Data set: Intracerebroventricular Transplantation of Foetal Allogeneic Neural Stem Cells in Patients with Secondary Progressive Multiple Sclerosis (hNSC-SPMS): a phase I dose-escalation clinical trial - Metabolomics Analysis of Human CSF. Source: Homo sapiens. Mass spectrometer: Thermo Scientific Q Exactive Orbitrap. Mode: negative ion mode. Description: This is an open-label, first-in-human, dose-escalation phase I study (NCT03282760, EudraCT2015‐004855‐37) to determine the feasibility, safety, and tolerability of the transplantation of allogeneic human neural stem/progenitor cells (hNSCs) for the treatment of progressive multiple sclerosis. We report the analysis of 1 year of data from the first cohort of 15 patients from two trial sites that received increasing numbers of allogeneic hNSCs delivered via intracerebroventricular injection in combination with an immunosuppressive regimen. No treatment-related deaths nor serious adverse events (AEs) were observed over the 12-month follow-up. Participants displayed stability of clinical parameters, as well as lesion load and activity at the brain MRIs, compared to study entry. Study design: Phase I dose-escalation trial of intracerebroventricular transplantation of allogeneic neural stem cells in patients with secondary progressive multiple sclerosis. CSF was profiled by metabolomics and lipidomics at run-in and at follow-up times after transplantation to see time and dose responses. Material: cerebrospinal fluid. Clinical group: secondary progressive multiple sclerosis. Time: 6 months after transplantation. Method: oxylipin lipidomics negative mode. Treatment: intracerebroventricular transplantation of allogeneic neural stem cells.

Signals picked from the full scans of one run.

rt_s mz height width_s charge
37 724.872 6.1e6 2 1
37 180.972 4.7e6 2 1
37 792.860 4.6e6 2 1
37 758.866 7.2e5 1 1
37 604.871 6.0e5 1 -
37 536.884 5.6e5 1 -
37 295.954 5.3e5 3 -
37 672.859 5.2e5 1 -
37 740.846 4.1e5 2 -
37 468.896 3.6e5 2 -
37 578.869 2.6e6 1 -
37 510.881 2.5e6 1 -
37 442.894 2.1e6 1 -
37 512.878 7.4e5 1 -
37 444.891 6.5e5 1 -
37 306.919 4.8e6 1 -
37 238.931 4.6e6 2 -
37 374.906 2.1e6 1 -
37 308.916 1.5e6 1 -
37 240.928 1.4e6 2 -
37 432.865 1.4e6 1 -
37 500.853 1.4e6 1 -
37 558.811 1.0e6 1 -
37 434.862 9.1e5 1 -
37 560.808 9.0e5 1 -
37 352.912 8.8e5 2 -
37 502.850 8.3e5 1 -
37 376.903 6.1e5 1 -
37 354.909 4.4e5 2 -
38 296.890 4.5e6 2 -
38 298.887 2.8e6 2 -
38 364.878 1.7e6 2 -
38 170.943 1.2e6 2 -
38 366.874 1.0e6 2 -
38 492.821 9.6e5 2 -
38 422.836 8.5e5 1 -
38 284.925 8.0e5 2 -
38 666.697 6.0e5 1 -
38 606.741 5.6e5 1 -
38 610.735 5.5e5 1 -
38 300.884 5.0e5 2 -
38 274.896 4.4e5 2 -
38 172.940 3.9e5 2 -
38 286.861 6.1e6 2 1
38 102.955 4.2e6 3 -
38 228.902 3.3e6 2 -
38 230.899 2.1e6 2 -
38 290.856 1.8e6 2 -
38 104.952 1.6e6 3 -
38 354.849 1.4e6 2 -
38 356.846 1.3e6 2 -
38 216.937 1.3e6 2 1
38 482.792 1.2e6 2 -
38 540.750 1.2e6 2 -
38 598.709 1.0e6 2 -
38 414.804 9.7e5 2 -
38 480.795 9.4e5 1 -
38 600.706 8.1e5 2 -
38 542.748 8.1e5 2 -
38 412.807 7.9e5 2 -
38 538.753 6.9e5 2 -
38 658.665 6.4e5 2 -
38 484.789 6.2e5 1 -
38 656.668 6.1e5 2 -
38 586.683 6.1e5 2 -
38 596.712 5.3e5 2 -
38 668.694 5.0e5 1 -
38 358.843 4.6e5 2 -
38 416.801 4.2e5 2 -
38 234.859 3.9e5 2 -
38 232.897 3.6e5 2 -
38 602.703 3.5e5 1 -
38 716.624 3.4e5 2 -
38 476.757 3.3e5 2 -
38 220.871 3.9e6 4 -
38 218.873 3.7e6 4 -
38 472.763 1.7e6 2 -
38 346.817 1.7e6 3 -
38 157.011 1.5e6 2 -
38 344.820 1.4e6 3 -
38 530.722 1.4e6 2 -
38 160.914 1.3e6 5 -
38 588.680 1.3e6 2 -
38 590.677 1.2e6 2 -
38 222.868 1.2e6 4 -
38 532.719 1.0e6 2 -
38 470.766 1.0e6 2 -
38 474.760 9.8e5 2 -
38 162.911 8.9e5 4 -
38 348.814 8.6e5 3 -
38 528.725 7.8e5 2 -
38 272.959 7.5e5 2 1
38 648.636 7.1e5 2 -
38 592.674 7.0e5 2 -
38 646.639 6.3e5 2 -
38 330.888 4.7e5 7 -
38 650.633 4.5e5 2 -
38 534.716 4.2e5 2 -
38 706.595 4.1e5 2 -
38 179.055 2.4e6 7 1
38 462.734 2.1e6 4 -
38 148.949 1.9e6 4 1
38 520.693 1.9e6 3 -
38 522.690 1.7e6 4 -
38 464.731 1.7e6 3 -
38 578.651 1.6e6 3 -
38 225.061 1.2e6 2 -
38 404.776 1.2e6 3 -
38 460.737 1.1e6 4 -
38 524.687 9.5e5 3 -
38 518.696 8.2e5 3 -
38 402.779 8.0e5 3 -
38 466.728 8.0e5 3 -
38 406.773 7.4e5 3 -
38 181.071 7.2e5 3 -
38 696.566 5.0e5 4 -
38 584.643 4.3e5 3 -
38 119.034 4.0e5 8 -
38 332.885 3.9e5 7 -
38 262.930 3.9e5 3 -
38 203.004 3.1e5 3 -
39 278.830 1.2e7 6 1
39 276.832 8.9e6 6 1
39 580.649 1.8e6 4 -
39 282.824 1.2e6 6 -
39 582.645 1.1e6 3 -
39 638.607 8.2e5 4 -
39 640.604 6.2e5 4 -
39 636.610 6.1e5 4 -
39 576.654 5.8e5 3 -
39 698.563 4.2e5 4 -
39 336.788 2.8e6 6 -
39 338.785 1.7e6 6 -
39 744.498 3.8e5 4 -
39 572.617 2.3e6 5 -
39 334.791 1.8e6 5 -
39 396.744 1.4e6 5 -
39 203.020 1.1e6 8 -
39 508.667 1.1e6 5 -
39 566.625 9.1e5 5 -
39 392.750 9.0e5 6 -
39 124.990 7.7e5 11 -
39 632.572 6.4e5 5 -
39 340.782 6.2e5 5 -
39 398.741 6.2e5 5 -
39 142.914 5.2e5 5 -
39 576.611 4.0e5 5 -
39 746.494 4.0e5 4 -
39 584.596 3.5e5 4 -
39 653.542 3.1e5 4 -
40 452.705 3.8e6 5 -
40 454.702 3.4e6 5 -
40 570.620 3.2e6 5 -
40 512.661 3.1e6 5 -
40 510.664 2.7e6 5 -
40 568.623 2.6e6 5 -
40 514.658 1.9e6 5 -
40 394.747 1.9e6 6 -
40 588.591 3.8e5 4 -
40 624.562 3.4e5 4 -
40 450.708 1.7e6 5 -
40 628.578 1.3e6 5 1
40 574.614 1.0e6 5 -
40 688.534 7.4e5 5 -
40 645.130 5.5e5 10 -
40 156.877 4.1e5 5 -
40 654.541 3.6e5 3 1
40 378.893 3.2e5 7 -
40 456.700 1.9e6 5 -
40 498.093 9.6e5 10 -
40 686.538 8.2e5 5 -
40 458.697 5.4e5 5 -
40 690.531 4.9e5 5 -
40 450.665 4.8e5 5 -
40 591.567 4.6e5 5 -
40 110.925 3.7e5 4 -
40 494.810 3.6e5 7 -
40 528.634 3.4e5 5 -
40 526.637 3.3e5 4 -
41 328.756 7.8e6 5 -
41 444.674 7.3e6 5 -
41 138.920 2.8e6 4 1
41 388.712 2.1e6 5 -
41 448.668 1.9e6 5 -
41 571.111 1.1e6 11 1
41 674.511 1.0e6 5 -
41 626.581 8.7e5 5 -
41 508.624 8.7e5 5 -
41 516.655 8.0e5 5 -
41 282.778 7.8e5 4 -
41 586.593 4.3e5 5 -
41 795.421 4.1e5 4 -
41 342.733 4.1e5 4 -
41 402.689 3.7e5 4 -
41 623.564 3.5e5 4 -
41 468.678 3.3e5 5 -
41 266.804 2.9e7 5 -
41 210.842 1.1e7 5 -
41 150.885 1.0e7 5 -
41 152.882 1.0e7 5 -
41 326.759 9.7e6 5 -
41 272.795 9.6e6 5 -
41 154.880 3.4e6 5 -
41 128.891 3.1e6 4 1
41 566.582 1.4e6 5 -
41 332.751 9.2e5 4 -
41 148.967 4.8e5 4 -
41 238.984 4.3e5 4 -
41 470.676 3.6e5 5 -
41 288.769 3.3e5 5 -
41 268.801 4.6e7 5 -
41 270.798 3.0e7 5 -
41 500.635 5.7e6 5 1
41 212.839 5.3e6 5 -
41 324.762 5.0e6 5 -
41 384.718 4.0e6 5 -
41 386.715 3.8e6 5 -
41 440.679 2.8e6 4 -
41 274.792 1.7e6 5 -
41 199.037 1.1e6 6 -
41 286.772 9.7e5 5 -
41 574.568 8.5e5 4 -
41 390.709 7.5e5 4 -
41 516.609 7.3e5 4 -
41 458.651 7.0e5 4 -
41 649.526 6.4e5 5 -
41 192.975 5.3e5 5 -
41 684.542 4.4e5 5 -
41 400.692 4.4e5 4 -
41 636.521 3.8e5 4 -
41 240.982 3.7e5 4 -
41 205.017 3.5e5 8 -
41 592.565 3.5e5 5 1
41 657.513 3.1e5 4 1
42 215.032 3.7e7 7 1
42 208.845 8.6e6 5 -
42 560.591 7.7e6 5 1
42 502.632 7.2e6 5 1
42 442.677 6.5e6 5 -
42 558.594 5.5e6 5 1
42 446.671 4.7e6 5 -
42 794.423 4.4e6 5 -
42 564.585 3.9e6 5 -
42 792.426 3.4e6 5 1
42 796.420 3.4e6 5 1
42 330.754 3.3e6 5 -
42 618.550 2.8e6 5 1
42 506.626 2.6e6 5 -
42 497.093 2.6e6 10 -
42 498.638 2.1e6 5 -
42 676.508 2.0e6 5 1
42 382.721 1.9e6 5 -
42 556.597 1.7e6 5 -
42 616.553 1.7e6 4 1
42 622.544 1.6e6 4 1
42 790.429 1.5e6 5 -
42 132.885 1.4e6 4 1
42 680.502 1.4e6 5 -
42 499.090 1.4e6 10 1
42 576.565 1.3e6 4 -
42 284.775 1.3e6 5 -
42 182.946 1.2e6 4 1
42 736.464 1.1e6 5 1
42 578.562 1.1e6 4 -
42 146.969 1.0e6 4 -
42 518.606 9.0e5 5 -
42 460.648 9.0e5 4 -
42 734.467 8.3e5 5 1
42 217.048 7.5e5 8 -
42 520.603 7.3e5 4 -
42 573.108 7.1e5 10 -
42 580.559 6.8e5 4 -
42 462.645 5.5e5 4 -
42 650.524 5.5e5 4 1
42 647.529 5.5e5 4 -
42 589.570 5.4e5 5 -
42 634.524 4.6e5 4 -
42 765.443 4.6e5 4 -
42 614.555 4.2e5 5 -
42 378.817 4.2e5 5 -
42 692.482 4.1e5 4 -
42 647.128 4.0e5 8 -
42 626.539 3.9e5 4 -
42 694.479 3.7e5 4 -
42 436.852 3.7e5 8 -
42 344.730 3.6e5 4 -
42 646.529 3.5e5 4 -
42 732.470 3.5e5 7 1
42 764.444 3.3e5 4 -
42 788.432 3.3e5 5 -
42 646.131 3.2e5 8 -
42 146.982 4.9e6 6 -
42 175.024 3.6e6 5 1
42 191.019 3.0e6 10 1
42 167.020 1.6e6 8 -
42 322.856 1.3e6 5 -
42 320.859 8.7e5 6 -
42 682.498 7.4e5 4 -
42 648.527 6.3e5 5 -
42 590.569 6.2e5 5 -
42 380.814 6.2e5 5 -
42 128.034 5.4e5 6 -
42 262.900 4.4e5 6 -
42 568.579 4.1e5 5 -
42 194.985 4.1e5 5 -
42 264.897 4.0e5 5 -
42 588.571 3.8e5 4 -
42 766.441 3.8e5 4 1
42 522.600 3.7e5 4 -
42 684.495 3.7e5 4 1
42 382.811 3.7e5 5 -
42 740.455 3.7e5 4 -
42 496.732 3.5e5 5 -
42 438.773 3.1e5 5 -
42 135.029 3.3e6 9 1
42 148.979 1.5e6 6 -
42 192.988 1.3e6 6 -
42 189.040 7.7e5 4 -
42 129.018 5.7e5 10 -
42 173.008 4.7e5 6 -
43 269.088 1.4e6 6 1
43 226.996 1.1e6 7 -
43 142.997 5.2e5 4 -
43 201.038 4.6e5 3 -
43 204.941 4.1e5 5 -
43 228.993 3.6e5 7 -
43 106.040 1.2e6 4 -
43 103.039 5.0e5 5 -
43 209.066 3.3e5 5 -
43 275.054 3.9e5 8 -
43 143.034 3.1e5 5 -
44 113.023 4.9e5 8 -
44 101.023 3.8e5 8 -
44 117.054 8.2e5 4 -
44 127.050 3.6e5 9 -
44 243.062 3.3e5 9 -
44 145.061 2.3e6 9 1
44 161.044 9.6e5 7 -
45 197.021 3.6e5 6 -
46 303.921 8.2e5 2 -
46 305.918 5.2e5 2 -
46 339.897 3.1e5 2 -
46 255.822 3.1e5 2 -
46 134.893 2.8e6 3 -
46 195.050 4.3e5 11 -
46 197.519 3.2e5 2 -
47 153.867 2.4e6 3 -
47 116.927 1.8e6 6 -
47 155.865 1.5e6 3 -
47 136.890 8.8e5 4 -
47 197.807 5.3e7 4 1
47 195.810 4.3e7 4 1
47 201.801 5.5e6 4 1
47 193.815 2.6e6 4 -
47 172.842 1.8e6 3 -
47 174.839 1.8e6 3 -
47 164.835 1.7e6 5 -
47 176.836 5.8e5 3 -
47 158.846 4.1e5 5 -
47 135.894 3.2e5 3 -
47 197.515 3.1e5 2 -
47 160.841 6.2e6 5 1
47 146.866 5.3e5 5 -
48 165.836 1.0e6 7 -
48 144.869 5.6e5 5 -
48 164.838 5.0e5 7 -
48 308.099 4.9e5 5 1
48 315.884 5.3e5 5 1
48 167.833 3.2e5 7 -
49 279.908 1.2e6 9 1
49 235.918 3.1e5 10 -
49 179.841 3.2e5 6 -
50 207.836 3.9e5 4 -
50 205.839 3.8e5 4 -
50 177.844 3.4e5 6 -
50 125.872 1.0e6 6 1
53 128.034 9.1e5 2 -
53 231.967 6.4e5 2 -
53 285.073 5.2e5 2 1
53 189.040 4.2e5 2 -
53 213.889 3.2e5 2 -
53 191.019 3.3e6 4 1
53 201.038 2.5e6 2 1
53 146.982 1.8e6 3 1
53 103.039 1.3e6 3 1
53 164.071 7.0e5 2 -
53 382.101 6.2e5 2 1
53 215.053 5.8e5 2 -
53 355.945 5.4e5 3 1
53 303.084 4.2e5 2 1
53 203.082 4.1e5 2 -
53 157.011 5.0e5 8 -
53 270.961 3.9e5 4 1
54 117.055 9.9e5 7 1
55 115.039 8.2e5 4 1
55 130.040 3.3e5 69 -
55 106.040 1.7e6 26 -
55 109.039 6.3e5 67 1
55 148.051 3.6e5 20 -
55 122.035 3.3e5 7 -
